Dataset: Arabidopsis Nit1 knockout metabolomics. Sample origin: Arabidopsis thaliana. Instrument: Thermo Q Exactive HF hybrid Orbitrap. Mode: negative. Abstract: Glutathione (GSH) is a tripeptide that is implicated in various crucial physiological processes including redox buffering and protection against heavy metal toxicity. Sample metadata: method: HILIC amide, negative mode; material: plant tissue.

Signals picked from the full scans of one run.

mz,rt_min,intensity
153.0660,1.45,2.9e5
277.1228,1.46,1.5e6
340.1184,1.46,5.2e5
391.1159,1.46,2.8e5
239.0308,1.47,2.5e6
313.0997,1.47,7.2e5
116.9274,1.47,5.8e5
302.0267,1.47,5.5e5
113.0232,1.47,4.2e5
144.9224,1.48,8.3e5
115.9195,1.48,7.1e5
113.0232,1.48,5.3e5
100.9324,1.49,2.9e6
157.0497,1.49,5.6e5
126.9517,1.50,3.9e5
101.9325,1.50,3.1e5
111.0440,1.51,3.5e6
117.0545,1.51,3.2e6
137.0233,1.51,1.0e6
138.0550,1.51,3.7e5
143.0703,1.51,3.4e5
134.8936,1.51,3.3e5
329.0516,1.51,2.6e5
165.0184,1.52,4.6e5
214.0128,1.52,3.7e5
114.0371,1.52,2.5e5
173.0811,1.54,6.7e5
97.0646,1.54,2.7e5
137.0233,1.55,1.9e6
144.0444,1.55,1.0e6
208.9854,1.55,8.2e5
126.9039,1.55,5.5e5
338.0376,1.55,4.1e5
374.0142,1.55,2.7e5
99.0439,1.56,7.7e5
143.0339,1.56,5.4e5
173.0196,1.56,1.4e6
210.0082,1.56,6.7e5
83.0238,1.56,5.2e5
114.0185,1.56,3.5e5
331.0100,1.56,2.8e5
303.9910,1.56,2.7e5
82.9528,1.56,2.6e5
145.0496,1.57,1.4e6
139.0502,1.57,1.0e6
197.0217,1.58,3.5e5
151.0391,1.58,2.9e5
61.9870,1.59,3.7e6
161.0446,1.59,9.8e5
164.0201,1.60,1.9e6
72.9918,1.60,1.0e6
83.0238,1.60,8.5e5
100.0028,1.61,7.0e5
205.0349,1.62,1.6e6
132.8667,1.62,1.1e6
197.8074,1.62,6.9e5
199.8045,1.62,3.5e5
160.8411,1.62,3.3e5
162.8382,1.62,3.1e5
184.0608,1.63,2.9e6
226.0033,1.63,2.8e6
235.9966,1.63,7.4e5
195.8103,1.63,5.5e5
186.1129,1.63,5.2e5
288.9994,1.63,4.0e5
315.0295,1.63,2.5e5
82.9529,1.64,5.4e5
108.9344,1.65,4.2e5
98.9056,1.66,1.1e6
169.8332,1.66,5.2e5
155.8731,1.66,4.9e5
157.8712,1.66,2.8e5
136.8618,1.67,3.0e6
232.7637,1.67,1.4e6
234.7613,1.67,9.3e5
180.9228,1.67,9.3e5
230.7661,1.67,8.9e5
159.0653,1.67,7.4e5
182.9206,1.67,6.3e5
223.7980,1.67,4.7e5
196.0246,1.67,4.5e5
138.8591,1.67,3.8e5
100.9039,1.67,3.7e5
236.7589,1.67,3.3e5
221.8002,1.67,3.2e5
123.9009,1.67,3.0e5
225.7957,1.67,2.6e5
110.9327,1.67,2.6e5
159.8859,1.67,2.5e5
91.0024,1.68,1.7e6
73.0282,1.68,5.2e5
167.8359,1.68,4.9e5
128.9585,1.68,2.8e5
171.8307,1.68,2.7e5
61.9870,1.69,3.9e6
175.0240,1.69,1.9e6
71.0125,1.69,1.0e6
93.0446,1.69,4.8e5
294.0470,1.69,2.9e5
267.0279,1.70,8.3e5
155.0340,1.70,5.2e5
99.0075,1.72,5.0e5
93.0446,1.72,4.6e5
211.9875,1.73,2.0e6
207.0506,1.73,1.5e6
197.0217,1.73,3.8e5
274.9838,1.73,3.1e5
100.9324,1.73,2.0e6
144.9224,1.73,6.0e5
152.0344,1.73,5.2e5
101.0232,1.73,4.0e5
147.0289,1.74,9.9e5
320.0777,1.74,8.8e5
197.8074,1.74,8.0e5
171.0113,1.74,4.2e5
383.0736,1.74,3.1e5
137.0234,1.74,2.7e5
61.9870,1.75,4.0e6
103.0389,1.75,1.5e6
260.0566,1.75,4.5e5
356.0545,1.75,2.5e5
101.9325,1.75,2.5e5
116.9274,1.76,5.3e5
103.0389,1.77,1.9e6
306.0944,1.77,3.1e5
279.0511,1.77,2.7e5
296.0656,1.77,2.7e5
323.1349,1.79,8.5e5
389.1246,1.79,5.1e5
313.1066,1.79,3.1e5
61.9869,1.80,3.3e6
115.9195,1.80,5.1e5
160.8411,1.81,4.2e5
171.0655,1.81,4.1e5
162.8382,1.81,3.9e5
208.9854,1.82,8.2e5
210.9826,1.82,2.5e5
223.0357,1.83,3.0e6
121.0284,1.83,2.0e6
99.0075,1.83,7.9e5
195.8103,1.83,5.8e5
128.9585,1.83,3.3e5
141.0183,1.83,3.0e5
255.8222,1.83,3.0e5
237.0614,1.84,1.9e6
227.0325,1.84,1.3e6
159.0290,1.84,1.1e6
191.0555,1.84,1.1e6
142.9976,1.84,7.3e5
551.1778,1.84,6.5e5
110.9568,1.84,5.7e5
127.0026,1.84,5.0e5
199.8045,1.84,3.7e5
219.0143,1.85,1.7e6
111.0076,1.85,5.4e5
257.8192,1.85,2.9e5
132.8667,1.86,1.3e6
133.0131,1.86,2.5e5
121.0283,1.89,2.9e6
144.9224,1.89,4.5e5
101.0232,1.89,4.5e5
166.0501,1.89,3.3e5
789.2630,1.89,3.0e5
345.0466,1.89,3.0e5
61.9870,1.89,3.7e6
110.9746,1.89,2.2e6
183.0059,1.91,2.1e6
299.0905,1.91,1.0e6
309.1194,1.92,3.8e6
147.0289,1.92,3.1e6
193.0348,1.93,2.9e6
132.8668,1.93,1.9e6
591.1730,1.93,5.0e5
415.1978,1.93,3.8e5
219.0871,1.93,3.2e5
146.9649,1.93,1.9e6
187.8603,1.93,5.6e5
189.8574,1.93,3.6e5
326.1094,1.94,1.3e6
63.9912,1.94,3.0e5
214.8796,1.95,1.2e6
432.1875,1.96,2.7e5
236.0046,1.96,1.1e6
294.0469,1.96,6.9e5
221.8743,1.96,4.7e5
444.0786,1.96,3.2e5
223.8721,1.96,3.1e5
210.0251,1.97,1.7e6
301.1195,1.98,5.3e5
364.1153,1.99,1.2e6
460.0736,1.99,4.7e5
248.9217,1.99,4.2e5
134.8936,1.99,4.0e5
324.0573,1.99,2.7e5
279.0511,1.99,2.6e5
100.9324,2.01,9.4e5
852.2587,2.03,1.3e6
463.1462,2.04,4.1e6
145.0496,2.04,1.0e6
432.1877,2.07,2.5e6
464.1491,2.07,9.5e5
360.0939,2.07,5.6e5
120.0339,2.07,3.4e5
362.0732,2.07,5.0e5
369.0940,2.07,2.5e5
151.0060,2.08,7.6e5
62.3978,2.09,4.4e5
61.5803,2.09,4.0e5
163.8812,2.12,3.5e5
110.9568,2.12,3.3e5
446.1676,2.13,2.9e5
416.1033,2.13,2.7e5
61.3948,2.14,7.0e5
415.0998,2.15,2.4e6
430.1720,2.15,1.0e6
239.0924,2.15,6.4e5
446.1310,2.15,5.7e5
306.0103,2.15,4.1e5
126.9039,2.15,2.6e5
451.1909,2.16,3.0e5
61.9966,2.18,3.3e6
147.0289,2.18,2.3e6
431.1923,2.18,1.7e6
62.5874,2.18,7.8e5
497.1699,2.18,2.7e5
110.9745,2.19,1.0e6
62.5843,2.19,9.8e5
61.3956,2.19,8.9e5
329.0880,2.19,8.5e5
256.0432,2.19,8.4e5
254.0154,2.19,7.6e5
112.0455,2.19,7.2e5
189.0399,2.19,4.2e5
164.9371,2.19,3.9e5
112.0478,2.19,3.4e5
159.8859,2.22,2.6e6
188.9033,2.22,2.0e6
250.8918,2.22,1.1e6
89.0231,2.22,5.5e5
383.0734,2.22,4.8e5
163.8811,2.22,4.1e5
248.8936,2.23,2.9e6
359.0783,2.23,1.9e6
161.8837,2.23,1.7e6
410.1670,2.23,5.8e5
84.0078,2.23,1.5e6
99.0075,2.23,4.6e5
115.9195,2.23,4.5e5
87.0075,2.24,3.3e6
237.0363,2.24,2.6e6
282.9022,2.24,4.5e5
326.1095,2.26,7.6e5
420.1516,2.26,1.9e6
61.5804,2.26,8.6e5
62.3975,2.26,7.8e5
446.1671,2.27,9.0e5
61.3975,2.28,9.2e5
61.5810,2.29,7.2e5
318.0830,2.29,3.4e5
449.1132,2.30,5.9e5
396.1050,2.32,3.5e6
448.1101,2.32,3.2e6
381.0830,2.32,6.1e5
444.0787,2.32,4.5e5
304.0787,2.36,1.6e6
295.0418,2.36,3.5e5
61.3992,2.37,7.5e5
412.0824,2.37,3.7e5
293.1668,2.39,5.6e5
182.0451,2.40,8.0e5
424.1368,2.40,5.5e5
406.0994,2.41,5.0e5
61.7258,2.42,8.3e5
62.2500,2.42,7.7e5
308.0093,2.44,1.1e6
124.9829,2.45,1.7e6
282.9023,2.45,5.9e5
115.9195,2.45,5.5e5
429.0645,2.47,8.3e5
161.8836,2.47,5.3e5
62.5832,2.48,7.8e5
175.0240,2.50,1.4e6
62.3982,2.51,6.5e5
61.3951,2.53,1.4e6
359.0785,2.53,5.3e5
346.0781,2.55,2.7e6
361.0894,2.55,2.5e5
336.0574,2.56,1.9e6
304.0789,2.56,9.7e5
382.0894,2.56,6.6e5
286.8966,2.56,5.4e5
415.0996,2.56,2.7e5
62.5872,2.58,1.5e6
426.0724,2.58,7.7e5
258.0482,2.59,4.8e5
241.8916,2.59,2.7e5
62.5866,2.60,1.4e6
265.9122,2.60,1.1e6
213.9161,2.62,8.2e5
303.8868,2.62,6.2e5
420.1515,2.62,6.0e5
100.9324,2.62,5.3e5
195.0518,2.62,2.9e6
362.0732,2.62,2.6e6
432.1878,2.62,1.7e6
269.9066,2.62,1.4e6
282.9023,2.62,7.4e5
263.0158,2.63,2.3e6
240.9019,2.63,1.1e6
200.0195,2.63,9.7e5
162.9129,2.63,7.4e5
116.9274,2.63,7.3e5
173.0084,2.63,6.9e5
61.5801,2.67,1.3e6
62.3977,2.67,1.2e6
61.3970,2.67,1.6e6
446.1669,2.70,1.2e6
110.9746,2.70,7.2e5
164.9372,2.70,2.7e5
128.0342,2.71,2.1e6
254.0153,2.71,6.9e5
162.9129,2.71,6.8e5
61.7246,2.71,5.2e5
236.0047,2.71,2.9e5
62.2509,2.72,4.4e5
396.1049,2.75,6.8e5
265.9122,2.78,9.8e5
182.0452,2.78,7.2e5
248.8935,2.78,7.0e5
241.8916,2.78,2.8e5
188.9033,2.79,1.1e6
62.5613,2.79,3.4e5
149.9121,2.79,2.6e5
61.5903,2.80,4.8e5
417.0441,2.82,1.1e6
115.0025,2.82,2.9e5
62.3875,2.83,3.2e5
128.0342,2.85,2.3e6
336.0573,2.85,1.3e6
241.9106,2.85,2.7e6
324.0574,2.85,1.7e6
269.9066,2.85,1.5e6
240.9019,2.85,1.4e6
213.9162,2.85,1.3e6
352.0530,2.85,1.3e6
103.9190,2.85,9.6e5
217.0350,2.85,9.5e5
197.9058,2.85,5.0e5
115.9195,2.86,6.2e5
254.0154,2.86,3.6e5
247.8923,2.93,5.8e5
112.2785,2.93,4.1e5
464.1047,2.93,3.3e5
450.1984,2.94,2.9e6
112.0273,2.94,2.7e6
345.0462,2.94,1.9e6
112.0297,2.94,1.5e6
263.0159,2.94,1.4e6
408.0423,2.94,1.3e6
582.1837,2.94,1.1e6
239.9035,2.94,1.0e6
200.0195,2.94,7.0e5
149.9121,2.94,2.9e5
157.1366,2.95,3.2e5
248.8938,2.98,2.9e5
62.5872,3.00,2.3e6
62.5613,3.00,5.5e5
61.5902,3.00,3.3e5
277.1042,3.01,8.4e5
362.0732,3.03,2.1e6
265.9121,3.03,9.4e5
162.9129,3.03,3.5e5
269.9066,3.04,1.9e6
103.9190,3.04,1.0e6
195.0518,3.04,7.4e5
61.3955,3.04,1.9e6
115.9195,3.05,2.7e5
116.9274,3.08,7.0e5
91.0024,3.09,2.5e5
149.9121,3.09,3.0e5
269.9064,3.11,1.4e6
450.1872,3.11,8.0e5
62.5876,3.12,2.1e6
362.0734,3.14,1.3e6
240.0359,3.14,9.9e5
203.0192,3.15,1.6e6
265.9122,3.15,9.6e5
282.9022,3.15,8.5e5
167.0342,3.15,3.5e5
464.1775,3.16,6.8e5
62.5873,3.17,2.2e6
240.9019,3.19,2.2e6
149.9121,3.19,7.4e5
200.0195,3.19,7.2e5
62.5878,3.20,1.9e6
247.8921,3.20,4.8e5
162.9129,3.21,7.4e5
352.0531,3.22,7.0e5
269.9065,3.24,1.8e6
239.9036,3.24,1.6e6
